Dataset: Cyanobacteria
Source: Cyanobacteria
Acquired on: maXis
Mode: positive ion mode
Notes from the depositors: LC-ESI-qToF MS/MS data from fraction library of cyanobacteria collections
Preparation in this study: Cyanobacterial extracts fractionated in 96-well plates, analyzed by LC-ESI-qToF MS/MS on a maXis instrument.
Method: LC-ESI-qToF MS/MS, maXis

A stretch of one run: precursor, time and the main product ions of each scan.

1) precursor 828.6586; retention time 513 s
productMz 145.1087, int 37
productMz 175.9463, int 34
productMz 185.9504, int 37
productMz 238.9061, int 32
productMz 288.9209, int 33
productMz 309.2744, int 100
productMz 310.2841, int 66
productMz 349.2016, int 36
productMz 350.8772, int 34
productMz 391.0911, int 40
productMz 418.7903, int 38
productMz 443.8615, int 42
productMz 530.0671, int 33
productMz 576.2208, int 36

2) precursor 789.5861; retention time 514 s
productMz 226.9532, int 91
productMz 354.2968, int 57
productMz 359.2500, int 47
productMz 464.8688, int 44
productMz 507.2866, int 54
productMz 516.9929, int 47
productMz 570.8109, int 51
productMz 719.3587, int 47
productMz 749.2468, int 54
productMz 772.6236, int 45
productMz 785.5817, int 47
productMz 785.7571, int 52
productMz 786.3710, int 45
productMz 787.5757, int 100

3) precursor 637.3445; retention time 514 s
productMz 141.0615, int 30
productMz 147.1167, int 33
productMz 310.8867, int 26
productMz 337.0261, int 100
productMz 393.0842, int 59
productMz 429.1624, int 24
productMz 469.1319, int 35
productMz 518.1883, int 26
productMz 525.1852, int 51
productMz 547.2337, int 26
productMz 549.2144, int 40
productMz 563.2233, int 40
productMz 581.2372, int 52
productMz 582.2439, int 31

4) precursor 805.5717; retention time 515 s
productMz 158.9610, int 96
productMz 166.0520, int 98
productMz 177.1098, int 79
productMz 185.1502, int 87
productMz 309.1591, int 79
productMz 362.9125, int 79
productMz 399.1776, int 87
productMz 400.2679, int 100
productMz 462.8712, int 83
productMz 485.3484, int 81
productMz 534.2819, int 94
productMz 560.8640, int 83
productMz 627.4526, int 81
productMz 737.4715, int 100

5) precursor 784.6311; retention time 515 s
productMz 109.1024, int 17
productMz 133.0885, int 17
productMz 185.1537, int 48
productMz 309.2803, int 100
productMz 339.2977, int 18
productMz 363.4283, int 19
productMz 382.8458, int 17
productMz 426.1537, int 19
productMz 472.3439, int 17
productMz 495.3440, int 21
productMz 562.2742, int 19
productMz 645.8574, int 20
productMz 671.8235, int 23
productMz 767.5612, int 33

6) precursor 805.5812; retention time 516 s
productMz 145.0990, int 45
productMz 158.9608, int 62
productMz 185.1516, int 69
productMz 197.9101, int 42
productMz 226.9494, int 67
productMz 313.0343, int 40
productMz 498.8969, int 40
productMz 552.8854, int 44
productMz 684.3442, int 42
productMz 725.6333, int 40
productMz 745.8995, int 40
productMz 763.9782, int 44
productMz 801.5846, int 66
productMz 802.5789, int 100

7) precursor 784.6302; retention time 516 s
productMz 52.9471, int 21
productMz 133.0868, int 27
productMz 158.9649, int 25
productMz 185.1543, int 100
productMz 226.9510, int 64
productMz 291.1000, int 22
productMz 309.2774, int 56
productMz 317.2246, int 33
productMz 337.3023, int 22
productMz 480.2620, int 22
productMz 492.2830, int 23
productMz 525.7314, int 23
productMz 605.1547, int 24
productMz 651.3667, int 23

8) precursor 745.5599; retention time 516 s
productMz 158.9709, int 73
productMz 226.9518, int 96
productMz 236.0933, int 82
productMz 283.2350, int 77
productMz 313.1012, int 88
productMz 406.2628, int 73
productMz 549.4847, int 79
productMz 582.1501, int 100
productMz 614.8528, int 96
productMz 622.2778, int 82
productMz 651.6766, int 79
productMz 738.1250, int 71
productMz 742.5494, int 91
productMz 743.4248, int 73

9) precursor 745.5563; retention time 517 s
productMz 119.1548, int 35
productMz 173.1535, int 47
productMz 220.9287, int 35
productMz 226.9546, int 100
productMz 369.2296, int 54
productMz 376.2769, int 48
productMz 400.1202, int 37
productMz 409.3132, int 44
productMz 518.2784, int 40
productMz 631.5067, int 45
productMz 691.9197, int 36
productMz 708.4924, int 35
productMz 741.5510, int 40
productMz 743.4427, int 35

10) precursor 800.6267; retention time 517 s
productMz 158.9705, int 73
productMz 185.1544, int 100
productMz 187.1599, int 69
productMz 188.9613, int 68
productMz 257.1774, int 55
productMz 263.0580, int 68
productMz 288.9155, int 58
productMz 316.9375, int 64
productMz 333.9441, int 61
productMz 357.9998, int 62
productMz 516.2472, int 57
productMz 529.8969, int 58
productMz 754.7640, int 58
productMz 800.6209, int 58

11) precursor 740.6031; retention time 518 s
productMz 158.9558, int 22
productMz 286.2306, int 23
productMz 291.0253, int 24
productMz 309.2772, int 100
productMz 310.2790, int 42
productMz 343.1282, int 22
productMz 346.0803, int 26
productMz 354.0754, int 23
productMz 413.2648, int 22
productMz 465.8859, int 24
productMz 480.8553, int 30
productMz 601.8782, int 29
productMz 736.5359, int 23
productMz 738.4385, int 28

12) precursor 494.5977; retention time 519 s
productMz 133.0858, int 36
productMz 221.9355, int 36
productMz 226.9528, int 60
productMz 271.3242, int 64
productMz 288.9211, int 76
productMz 313.1713, int 41
productMz 362.9137, int 37
productMz 371.1822, int 39
productMz 398.2750, int 100
productMz 416.7350, int 35
productMz 430.0692, int 38
productMz 435.2688, int 47
productMz 462.2486, int 39
productMz 464.2484, int 59

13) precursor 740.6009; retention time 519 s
productMz 158.9569, int 74
productMz 236.1541, int 68
productMz 270.9800, int 66
productMz 272.0919, int 74
productMz 285.2311, int 81
productMz 294.8607, int 74
productMz 304.1396, int 81
productMz 309.2747, int 100
productMz 310.2803, int 68
productMz 402.2885, int 66
productMz 414.8560, int 76
productMz 548.1294, int 71
productMz 672.6994, int 66
productMz 723.5307, int 88

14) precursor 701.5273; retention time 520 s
productMz 175.0337, int 73
productMz 226.8339, int 60
productMz 226.9542, int 60
productMz 263.2516, int 59
productMz 294.8608, int 63
productMz 349.1675, int 67
productMz 416.8612, int 79
productMz 430.9180, int 81
productMz 469.1736, int 66
productMz 470.7786, int 60
productMz 492.6537, int 83
productMz 498.9092, int 91
productMz 562.8729, int 70
productMz 699.3970, int 100

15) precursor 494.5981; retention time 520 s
productMz 155.0999, int 60
productMz 158.9582, int 100
productMz 188.1031, int 69
productMz 194.9892, int 71
productMz 344.2468, int 79
productMz 373.2213, int 60
productMz 391.2637, int 73
productMz 393.2109, int 65
productMz 400.2722, int 68
productMz 408.1622, int 64
productMz 442.3651, int 69
productMz 456.3168, int 64
productMz 474.2874, int 76
productMz 485.3302, int 73

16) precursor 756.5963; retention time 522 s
productMz 185.1526, int 100
productMz 226.9480, int 30
productMz 267.2159, int 25
productMz 330.9357, int 26
productMz 332.9047, int 21
productMz 370.8720, int 23
productMz 375.7867, int 21
productMz 384.0691, int 31
productMz 402.8319, int 23
productMz 679.3029, int 22
productMz 679.4119, int 21
productMz 686.0580, int 25
productMz 753.4844, int 37
productMz 754.4756, int 72

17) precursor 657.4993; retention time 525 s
productMz 205.1059, int 77
productMz 226.8790, int 74
productMz 226.9416, int 71
productMz 227.2089, int 97
productMz 328.7382, int 71
productMz 371.2211, int 71
productMz 431.1559, int 70
productMz 457.2700, int 67
productMz 524.8147, int 65
productMz 555.2264, int 100
productMz 608.8664, int 67
productMz 610.3406, int 78
productMz 654.4000, int 91
productMz 655.3676, int 80

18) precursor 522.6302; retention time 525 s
productMz 136.9946, int 89
productMz 162.9758, int 71
productMz 187.1082, int 100
productMz 194.9950, int 73
productMz 270.3157, int 91
productMz 320.8650, int 71
productMz 362.9236, int 66
productMz 398.1084, int 71
productMz 400.3155, int 66
productMz 426.3014, int 79
productMz 467.7997, int 89
productMz 477.1094, int 86
productMz 519.2668, int 64
productMz 519.9337, int 77

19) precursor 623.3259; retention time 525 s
productMz 151.0445, int 23
productMz 425.2131, int 26
productMz 465.3407, int 36
productMz 508.6858, int 23
productMz 515.2349, int 80
productMz 531.2351, int 55
productMz 532.2303, int 37
productMz 550.2540, int 73
productMz 551.2566, int 47
productMz 552.2612, int 32
productMz 559.2352, int 100
productMz 577.2402, int 35
productMz 580.2740, int 24
productMz 621.2766, int 26

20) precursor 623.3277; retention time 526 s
productMz 476.2224, int 39
productMz 477.2274, int 27
productMz 485.2311, int 27
productMz 515.2431, int 23
productMz 521.2581, int 28
productMz 531.2368, int 87
productMz 532.2411, int 56
productMz 549.2527, int 28
productMz 550.2518, int 85
productMz 551.2632, int 81
productMz 552.2618, int 28
productMz 559.2323, int 100
productMz 605.2752, int 79
productMz 606.2762, int 31

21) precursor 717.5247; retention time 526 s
productMz 226.9520, int 100
productMz 294.9393, int 47
productMz 301.2138, int 50
productMz 373.9675, int 50
productMz 380.2869, int 50
productMz 388.8461, int 62
productMz 430.9122, int 53
productMz 437.3018, int 49
productMz 516.8697, int 56
productMz 559.3415, int 53
productMz 691.0818, int 51
productMz 714.4599, int 63
productMz 715.3859, int 56
productMz 715.9435, int 53

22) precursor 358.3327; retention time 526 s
productMz 105.0682, int 100
productMz 106.0715, int 27
productMz 122.0930, int 41
productMz 151.1495, int 27
productMz 204.1291, int 25
productMz 218.1359, int 29
productMz 237.2167, int 24
productMz 246.1772, int 25
productMz 273.8874, int 29
productMz 285.1673, int 26
productMz 293.0828, int 25
productMz 315.2740, int 25
productMz 353.3489, int 26
productMz 356.2769, int 25

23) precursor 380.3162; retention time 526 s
productMz 149.1327, int 33
productMz 158.9657, int 30
productMz 236.9623, int 30
productMz 265.1958, int 25
productMz 267.0888, int 31
productMz 295.1942, int 51
productMz 301.2103, int 31
productMz 314.2042, int 25
productMz 315.2281, int 26
productMz 315.8398, int 35
productMz 335.8488, int 26
productMz 341.1951, int 28
productMz 352.3170, int 100
productMz 361.2975, int 28

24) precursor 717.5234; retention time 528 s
productMz 123.0974, int 59
productMz 214.9114, int 66
productMz 302.2213, int 59
productMz 459.2334, int 70
productMz 480.2744, int 61
productMz 502.1613, int 69
productMz 534.4279, int 62
productMz 559.3438, int 100
productMz 560.3444, int 95
productMz 657.1490, int 70
productMz 668.3135, int 70
productMz 672.4102, int 64
productMz 679.7380, int 66
productMz 713.5291, int 64

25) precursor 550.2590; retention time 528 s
productMz 266.9879, int 9
productMz 295.1939, int 15
productMz 396.2624, int 55
productMz 398.2634, int 17
productMz 399.2780, int 15
productMz 432.2414, int 100
productMz 433.2430, int 13
productMz 434.2395, int 68
productMz 436.2417, int 12
productMz 514.2472, int 40
productMz 515.2452, int 14
productMz 516.2424, int 17
productMz 517.2496, int 9
productMz 547.4305, int 10

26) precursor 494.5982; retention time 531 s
productMz 158.9609, int 28
productMz 217.1027, int 23
productMz 226.9516, int 100
productMz 374.7729, int 23
productMz 397.3464, int 25
productMz 424.8961, int 24
productMz 425.2788, int 30
productMz 427.1550, int 24
productMz 431.8217, int 22
productMz 445.2713, int 23
productMz 470.2697, int 24
productMz 491.2371, int 25
productMz 491.2989, int 23
productMz 492.2964, int 45

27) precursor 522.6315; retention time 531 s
productMz 111.0441, int 57
productMz 194.9978, int 100
productMz 199.0935, int 63
productMz 283.2652, int 65
productMz 287.1035, int 56
productMz 320.8769, int 69
productMz 344.0803, int 69
productMz 406.1786, int 51
productMz 463.7835, int 48
productMz 466.2213, int 51
productMz 469.8080, int 51
productMz 505.2443, int 54
productMz 510.9373, int 59
productMz 513.8432, int 60

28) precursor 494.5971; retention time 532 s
productMz 183.0762, int 84
productMz 189.0378, int 64
productMz 216.9911, int 85
productMz 226.9570, int 100
productMz 236.1237, int 69
productMz 242.2844, int 69
productMz 289.1235, int 85
productMz 289.3164, int 64
productMz 372.1647, int 72
productMz 391.8111, int 79
productMz 462.2542, int 75
productMz 463.2731, int 84
productMz 475.3456, int 66
productMz 491.0028, int 97

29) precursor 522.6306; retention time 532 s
productMz 111.0482, int 54
productMz 194.9281, int 55
productMz 194.9984, int 100
productMz 215.1246, int 64
productMz 227.1997, int 54
productMz 281.9600, int 59
productMz 292.2657, int 54
productMz 316.8452, int 64
productMz 375.8405, int 59
productMz 387.7559, int 57
productMz 393.2188, int 59
productMz 455.3182, int 58
productMz 479.2677, int 59
productMz 520.3418, int 54

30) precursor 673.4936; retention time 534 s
productMz 158.9586, int 100
productMz 226.9409, int 96
productMz 233.1751, int 45
productMz 265.9673, int 46
productMz 362.2821, int 46
productMz 370.2083, int 48
productMz 457.2943, int 48
productMz 468.8235, int 49
productMz 563.8638, int 56
productMz 639.3970, int 51
productMz 655.3381, int 48
productMz 669.5007, int 54
productMz 671.3916, int 90
productMz 671.4561, int 49

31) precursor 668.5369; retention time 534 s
productMz 185.1550, int 100
productMz 186.1562, int 55
productMz 226.9572, int 75
productMz 231.0858, int 56
productMz 257.1448, int 58
productMz 311.2893, int 74
productMz 314.8355, int 55
productMz 357.2161, int 81
productMz 377.0910, int 51
productMz 402.4077, int 66
productMz 430.1346, int 52
productMz 605.7403, int 52
productMz 632.4307, int 55
productMz 665.5715, int 70

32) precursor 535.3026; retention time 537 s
productMz 253.8726, int 22
productMz 372.3926, int 23
productMz 433.1953, int 34
productMz 434.2000, int 30
productMz 435.2478, int 62
productMz 436.2550, int 30
productMz 437.2580, int 23
productMz 447.2199, int 32
productMz 449.2290, int 23
productMz 463.2877, int 23
productMz 508.2834, int 39
productMz 513.5197, int 22
productMz 533.2598, int 100
productMz 533.4457, int 62

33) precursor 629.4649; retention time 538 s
productMz 143.8431, int 95
productMz 158.9709, int 78
productMz 226.9435, int 86
productMz 343.1210, int 83
productMz 351.2835, int 78
productMz 424.8921, int 91
productMz 471.2997, int 100
productMz 490.0776, int 83
productMz 492.8795, int 91
productMz 585.1410, int 76
productMz 603.0999, int 79
productMz 626.4605, int 78
productMz 627.3799, int 83
productMz 627.8711, int 76

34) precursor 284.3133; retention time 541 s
productMz 95.0815, int 29
productMz 101.0930, int 29
productMz 135.1165, int 81
productMz 153.1214, int 62
productMz 167.1438, int 30
productMz 177.1586, int 29
productMz 181.1641, int 29
productMz 207.1685, int 32
productMz 227.2002, int 48
productMz 230.2160, int 29
productMz 247.2394, int 100
productMz 250.1343, int 31
productMz 266.2554, int 45
productMz 268.3006, int 29

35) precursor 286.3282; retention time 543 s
productMz 124.9573, int 5
productMz 135.1142, int 6
productMz 149.0163, int 6
productMz 174.1398, int 6
productMz 220.9307, int 11
productMz 225.9986, int 5
productMz 248.2492, int 5
productMz 249.8951, int 7
productMz 262.0004, int 5
productMz 268.1930, int 6
productMz 268.2908, int 8
productMz 269.1913, int 5
productMz 276.1157, int 5
productMz 284.2959, int 100

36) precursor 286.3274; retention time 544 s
productMz 107.0435, int 24
productMz 122.0576, int 22
productMz 130.0338, int 20
productMz 147.1514, int 20
productMz 158.0438, int 19
productMz 178.0513, int 22
productMz 184.7959, int 19
productMz 207.1634, int 20
productMz 215.0577, int 23
productMz 220.9349, int 22
productMz 246.8839, int 21
productMz 251.1332, int 22
productMz 268.2977, int 33
productMz 284.2934, int 100

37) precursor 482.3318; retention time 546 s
productMz 110.1002, int 13
productMz 174.1581, int 11
productMz 220.9406, int 13
productMz 296.2057, int 13
productMz 338.1729, int 12
productMz 364.3218, int 32
productMz 371.1712, int 11
productMz 400.2957, int 100
productMz 401.2991, int 42
productMz 402.2946, int 20
productMz 403.2977, int 14
productMz 429.2116, int 12
productMz 435.2861, int 12
productMz 480.5097, int 76

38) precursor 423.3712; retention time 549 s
productMz 124.1219, int 74
productMz 208.1150, int 100
productMz 211.0945, int 71
productMz 218.9230, int 61
productMz 282.0733, int 62
productMz 288.9169, int 93
productMz 309.1442, int 72
productMz 324.2852, int 68
productMz 336.3301, int 69
productMz 348.0597, int 74
productMz 357.1394, int 68
productMz 367.3269, int 65
productMz 405.2798, int 62
productMz 421.2896, int 79

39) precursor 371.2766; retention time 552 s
productMz 187.1490, int 31
productMz 285.0097, int 29
productMz 301.1313, int 34
productMz 301.2111, int 30
productMz 327.2578, int 100
productMz 327.9052, int 28
productMz 328.2702, int 45
productMz 329.2700, int 32
productMz 330.2484, int 28
productMz 352.1718, int 37
productMz 359.3871, int 32
productMz 368.3174, int 28
productMz 369.2044, int 28
productMz 369.2626, int 46

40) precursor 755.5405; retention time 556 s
productMz 226.9473, int 63
productMz 314.2889, int 43
productMz 373.1021, int 65
productMz 461.3644, int 40
productMz 469.2752, int 41
productMz 470.2799, int 96
productMz 541.2969, int 84
productMz 597.3474, int 42
productMz 611.3690, int 54
productMz 687.8470, int 46
productMz 723.0027, int 44
productMz 737.4790, int 50
productMz 752.4938, int 87
productMz 752.9893, int 100

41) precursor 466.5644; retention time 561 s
productMz 147.1165, int 77
productMz 188.9039, int 68
productMz 197.9717, int 69
productMz 212.2300, int 63
productMz 238.1406, int 65
productMz 274.8768, int 69
productMz 285.1811, int 71
productMz 332.8250, int 64
productMz 385.2376, int 100
productMz 386.2360, int 63
productMz 407.8731, int 72
productMz 463.2849, int 68
productMz 464.3137, int 95
productMz 464.7820, int 77

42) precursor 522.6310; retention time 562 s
productMz 111.0440, int 77
productMz 135.0865, int 73
productMz 173.0726, int 73
productMz 184.8818, int 70
productMz 349.9272, int 79
productMz 350.8772, int 88
productMz 393.2234, int 70
productMz 397.7554, int 73
productMz 452.2832, int 73
productMz 481.2826, int 83
productMz 491.3168, int 71
productMz 498.8808, int 100
productMz 518.5599, int 71
productMz 520.8149, int 91

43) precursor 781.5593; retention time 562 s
productMz 301.0891, int 41
productMz 373.1074, int 26
productMz 413.2185, int 74
productMz 483.2267, int 28
productMz 487.3705, int 31
productMz 495.2966, int 38
productMz 496.2871, int 33
productMz 554.3064, int 28
productMz 567.3168, int 100
productMz 609.3625, int 63
productMz 623.3704, int 38
productMz 624.3916, int 31
productMz 637.3895, int 34
productMz 764.5084, int 26

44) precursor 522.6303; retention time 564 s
productMz 174.8784, int 38
productMz 194.9941, int 69
productMz 221.2275, int 38
productMz 270.3143, int 100
productMz 307.3031, int 38
productMz 320.8619, int 92
productMz 331.0515, int 49
productMz 341.2651, int 38
productMz 426.9094, int 40
productMz 479.2608, int 51
productMz 480.2750, int 65
productMz 480.3620, int 41
productMz 519.3298, int 39
productMz 519.8289, int 46

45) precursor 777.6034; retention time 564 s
productMz 243.0822, int 23
productMz 373.1085, int 74
productMz 413.2101, int 55
productMz 487.3750, int 40
productMz 495.2891, int 89
productMz 496.2935, int 24
productMz 499.3068, int 26
productMz 509.2723, int 30
productMz 541.2963, int 26
productMz 567.3095, int 100
productMz 568.3184, int 31
productMz 623.3810, int 26
productMz 707.4307, int 41
productMz 763.4827, int 30

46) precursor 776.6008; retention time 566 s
productMz 226.9484, int 31
productMz 312.2688, int 25
productMz 315.1021, int 18
productMz 373.0988, int 18
productMz 413.2121, int 21
productMz 487.3703, int 23
productMz 493.3828, int 22
productMz 495.2906, int 30
productMz 525.2719, int 19
productMz 567.3093, int 58
productMz 623.3743, int 21
productMz 637.3896, int 25
productMz 707.4339, int 100
productMz 763.4799, int 35

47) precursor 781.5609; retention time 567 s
productMz 201.0347, int 10
productMz 413.2094, int 15
productMz 495.2905, int 33
productMz 496.2940, int 13
productMz 567.3102, int 30
productMz 623.3757, int 13
productMz 637.3926, int 15
productMz 665.4263, int 10
productMz 707.4331, int 100
productMz 708.4351, int 43
productMz 709.4329, int 12
productMz 763.4927, int 27
productMz 777.5490, int 17
productMz 779.4919, int 10

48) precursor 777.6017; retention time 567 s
productMz 311.2538, int 10
productMz 315.1029, int 15
productMz 413.2201, int 8
productMz 453.2051, int 11
productMz 487.3714, int 9
productMz 495.2961, int 15
productMz 496.2847, int 8
productMz 567.3101, int 39
productMz 568.3113, int 9
productMz 637.3917, int 11
productMz 707.4296, int 100
productMz 708.4376, int 27
productMz 763.4951, int 10
productMz 764.4958, int 8

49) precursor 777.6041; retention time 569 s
productMz 301.0909, int 15
productMz 311.2555, int 10
productMz 373.1056, int 10
productMz 385.1812, int 18
productMz 453.2054, int 16
productMz 493.3865, int 8
productMz 495.2882, int 24
productMz 567.3126, int 19
productMz 568.3116, int 9
productMz 581.3350, int 12
productMz 595.3358, int 10
productMz 707.4313, int 100
productMz 708.4337, int 29
productMz 763.4977, int 15

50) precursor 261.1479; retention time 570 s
productMz 147.1176, int 42
productMz 190.9774, int 50
productMz 198.1396, int 39
productMz 199.1382, int 47
productMz 203.9159, int 45
productMz 219.1071, int 47
productMz 221.9689, int 39
productMz 232.8777, int 39
productMz 242.0601, int 37
productMz 253.0605, int 51
productMz 258.0557, int 38
productMz 259.1118, int 80
productMz 259.1492, int 43
productMz 259.2860, int 100

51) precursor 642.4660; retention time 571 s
productMz 226.9476, int 45
productMz 283.1980, int 23
productMz 289.1592, int 21
productMz 318.1220, int 28
productMz 386.2174, int 22
productMz 390.7443, int 23
productMz 409.2286, int 24
productMz 479.3672, int 21
productMz 507.1351, int 30
productMz 516.8248, int 22
productMz 639.4054, int 71
productMz 639.9456, int 59
productMz 640.4337, int 100
productMz 640.9417, int 36

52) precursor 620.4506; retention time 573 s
productMz 226.9452, int 100
productMz 286.2475, int 56
productMz 309.1378, int 48
productMz 340.9713, int 45
productMz 387.3057, int 47
productMz 450.2449, int 56
productMz 468.7989, int 53
productMz 538.1990, int 56
productMz 609.4263, int 81
productMz 612.4419, int 49
productMz 617.4157, int 67
productMz 617.9431, int 44
productMz 618.4325, int 69
productMz 618.9101, int 44

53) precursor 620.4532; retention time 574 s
productMz 133.9113, int 29
productMz 139.1507, int 29
productMz 226.9490, int 54
productMz 263.1290, int 49
productMz 276.1648, int 29
productMz 323.2648, int 28
productMz 483.8584, int 31
productMz 609.9037, int 45
productMz 610.4135, int 28
productMz 612.0275, int 30
productMz 617.4110, int 46
productMz 617.9328, int 92
productMz 618.3679, int 38
productMz 618.4357, int 100

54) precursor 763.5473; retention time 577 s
productMz 101.0050, int 33
productMz 153.0940, int 28
productMz 226.9533, int 100
productMz 288.9142, int 41
productMz 291.1960, int 37
productMz 311.2580, int 29
productMz 472.3613, int 29
productMz 496.2949, int 31
productMz 509.2629, int 51
productMz 510.2685, int 58
productMz 560.8716, int 37
productMz 730.9730, int 29
productMz 734.0272, int 29
productMz 761.1539, int 28

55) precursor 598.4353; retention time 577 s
productMz 158.9646, int 43
productMz 197.0544, int 49
productMz 201.1151, int 50
productMz 235.1263, int 45
productMz 236.1638, int 45
productMz 276.1522, int 54
productMz 325.2187, int 38
productMz 341.2105, int 47
productMz 374.9503, int 40
productMz 444.8727, int 53
productMz 461.2584, int 41
productMz 531.1674, int 40
productMz 595.3768, int 88
productMz 596.3826, int 100

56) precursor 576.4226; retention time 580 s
productMz 222.1610, int 34
productMz 292.2420, int 44
productMz 306.8952, int 44
productMz 406.9448, int 34
productMz 447.7438, int 33
productMz 461.7708, int 46
productMz 476.2791, int 32
productMz 548.7077, int 43
productMz 561.4484, int 63
productMz 573.3764, int 52
productMz 573.4216, int 47
productMz 573.9033, int 100
productMz 574.4036, int 97
productMz 574.9041, int 95

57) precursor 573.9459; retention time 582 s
productMz 107.9576, int 73
productMz 166.0793, int 100
productMz 178.1202, int 73
productMz 282.8264, int 85
productMz 321.1723, int 80
productMz 355.2449, int 72
productMz 406.7523, int 78
productMz 439.7613, int 82
productMz 441.3195, int 88
productMz 446.1913, int 78
productMz 510.3524, int 90
productMz 557.6770, int 83
productMz 565.3784, int 75
productMz 565.8932, int 80

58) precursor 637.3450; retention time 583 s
productMz 158.9609, int 33
productMz 226.9505, int 83
productMz 362.9255, int 30
productMz 430.9115, int 43
productMz 460.2387, int 19
productMz 476.2158, int 19
productMz 500.2105, int 24
productMz 503.2432, int 26
productMz 549.2849, int 24
productMz 559.2707, int 100
productMz 560.2678, int 31
productMz 579.2876, int 22
productMz 619.2938, int 66
productMz 620.2962, int 35

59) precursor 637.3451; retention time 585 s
productMz 226.9505, int 30
productMz 362.9246, int 16
productMz 430.9149, int 11
productMz 459.2146, int 10
productMz 473.2313, int 22
productMz 486.2092, int 13
productMz 498.9054, int 12
productMz 559.2665, int 100
productMz 560.2685, int 33
productMz 587.2635, int 52
productMz 588.2658, int 16
productMz 619.2890, int 66
productMz 620.2903, int 33
productMz 621.3018, int 12

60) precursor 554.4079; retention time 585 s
productMz 161.1286, int 52
productMz 203.9102, int 60
productMz 210.1212, int 67
productMz 271.1177, int 53
productMz 276.1648, int 63
productMz 362.9255, int 51
productMz 417.3041, int 71
productMz 519.3433, int 59
productMz 543.3781, int 55
productMz 543.8880, int 57
productMz 544.3848, int 51
productMz 551.3541, int 94
productMz 551.8913, int 52
productMz 552.3609, int 100
